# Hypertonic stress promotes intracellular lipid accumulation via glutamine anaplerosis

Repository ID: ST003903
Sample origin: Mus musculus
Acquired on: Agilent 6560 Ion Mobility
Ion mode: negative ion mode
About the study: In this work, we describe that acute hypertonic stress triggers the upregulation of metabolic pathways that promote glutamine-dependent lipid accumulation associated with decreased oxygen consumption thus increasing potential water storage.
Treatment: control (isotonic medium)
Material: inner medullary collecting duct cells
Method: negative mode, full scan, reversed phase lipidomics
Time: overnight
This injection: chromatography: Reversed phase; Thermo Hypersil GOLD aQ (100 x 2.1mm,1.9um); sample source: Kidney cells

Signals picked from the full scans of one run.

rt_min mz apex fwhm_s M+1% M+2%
12.14 1489.071 1.9e4 8 68 49
12.14 677.607 1.5e4 57 57 -
12.14 1541.098 1.2e4 8 82 -
12.14 807.528 8.5e3 4 - -
12.15 670.482 1.2e4 26 - -
12.15 1488.065 1.1e4 6 - -
12.15 1495.068 9.4e3 6 - -
12.17 902.591 1.2e4 18 60 -
12.17 848.578 9.2e3 5 - -
12.17 603.029 8.9e3 19 - -
12.17 789.049 8.9e3 14 - -
12.17 564.543 8.7e3 6 - -
12.17 663.593 8.1e3 29 - -
12.19 593.409 1.3e4 56 - -
12.19 495.442 8.7e3 9 - -
12.20 565.553 9.6e3 16 - -
12.20 811.050 9.0e3 69 - -
12.20 573.027 8.8e3 17 - -
12.20 829.049 8.7e3 11 - -
12.20 264.994 8.6e3 9 - -
12.20 371.008 8.4e3 15 - -
12.22 822.563 2.1e4 13 - -
12.22 759.043 9.5e3 69 - -
12.22 467.445 9.0e3 20 - -
12.22 1635.083 8.2e3 12 - -
12.24 593.550 2.0e4 9 40 -
12.24 906.614 1.6e4 7 - -
12.24 431.011 9.9e3 13 - -
12.24 391.008 9.3e3 12 - -
12.24 369.005 9.3e3 20 - -
12.24 833.051 8.7e3 68 - -
12.24 459.016 7.7e3 12 - -
12.25 1641.094 2.0e4 7 87 -
12.25 286.998 9.1e3 9 - -
12.25 1555.098 8.8e3 9 89 -
12.25 439.014 8.4e3 18 - -
12.25 672.496 8.4e3 15 - -
12.25 1447.080 8.1e3 4 - -
12.27 1565.066 2.0e4 6 98 -
12.27 1667.109 1.8e4 6 99 56
12.27 798.551 9.5e3 10 - -
12.27 1582.110 8.9e3 5 65 -
12.27 194.990 8.2e3 14 - -
12.27 775.044 8.1e3 10 - -
12.29 673.483 2.2e4 12 49 -
12.29 1608.118 2.2e4 6 90 74
12.29 1634.133 1.7e4 6 110 53
12.29 920.563 1.5e4 8 61 -
12.29 635.546 1.5e4 6 - -
12.29 1382.815 9.3e3 7 79 -
12.29 1543.108 8.4e3 15 - -
12.30 705.516 1.7e4 7 - -
12.30 691.508 1.5e4 13 - -
12.30 144.992 8.6e3 12 - -
12.32 768.528 1.2e4 20 - -
12.32 1520.079 1.0e4 6 94 -
12.34 662.477 1.7e4 7 49 -
12.34 1445.049 1.0e4 6 - -
12.35 732.484 1.5e4 10 - -
12.35 1547.095 1.5e4 9 - -
12.35 731.531 1.2e4 10 - -
12.35 700.510 1.0e4 13 - -
12.37 737.538 1.3e4 12 - -
12.37 806.499 9.7e3 9 - -
12.39 849.564 1.4e4 14 - -
12.42 1420.039 1.8e4 17 - -
12.42 1477.134 8.0e3 5 - -
12.44 1538.109 2.2e4 15 80 51
12.44 953.537 2.1e4 10 58 20
12.44 1651.080 1.1e4 7 109 58
12.44 1575.058 9.7e3 4 106 -
12.44 1426.126 7.8e3 6 95 -
12.45 1522.079 2.4e4 19 100 -
12.45 722.618 2.1e4 9 56 -
12.45 850.620 1.9e4 8 55 -
12.45 1502.148 1.3e4 6 92 -
12.45 1520.275 1.0e4 6 92 -
12.45 1573.145 8.8e3 4 83 -
12.45 832.560 7.8e3 6 - -
12.47 1417.074 2.1e4 8 92 44
12.47 1601.067 1.1e4 9 119 -
12.47 1436.016 8.0e3 8 - -
12.49 698.557 2.0e4 8 47 -
12.49 1564.119 1.8e4 15 89 -
12.49 675.535 1.2e4 8 - -
12.49 1513.057 1.2e4 7 58 -
12.49 848.544 1.1e4 13 - -
12.49 1583.056 9.4e3 4 - -
12.49 1599.179 8.3e3 8 93 -
12.49 659.523 7.8e3 6 - -
12.50 1567.086 2.2e4 12 83 56
12.50 1462.029 1.8e4 7 96 -
12.50 1475.086 1.5e4 15 119 -
12.52 824.579 2.0e4 12 - -
12.52 798.559 1.9e4 12 - -
12.52 1609.069 1.8e4 8 100 -
12.52 1520.057 1.3e4 6 108 -
12.53 1577.079 1.1e4 23 86 -
12.53 900.570 1.0e4 28 - -
12.53 840.517 9.8e3 8 - -
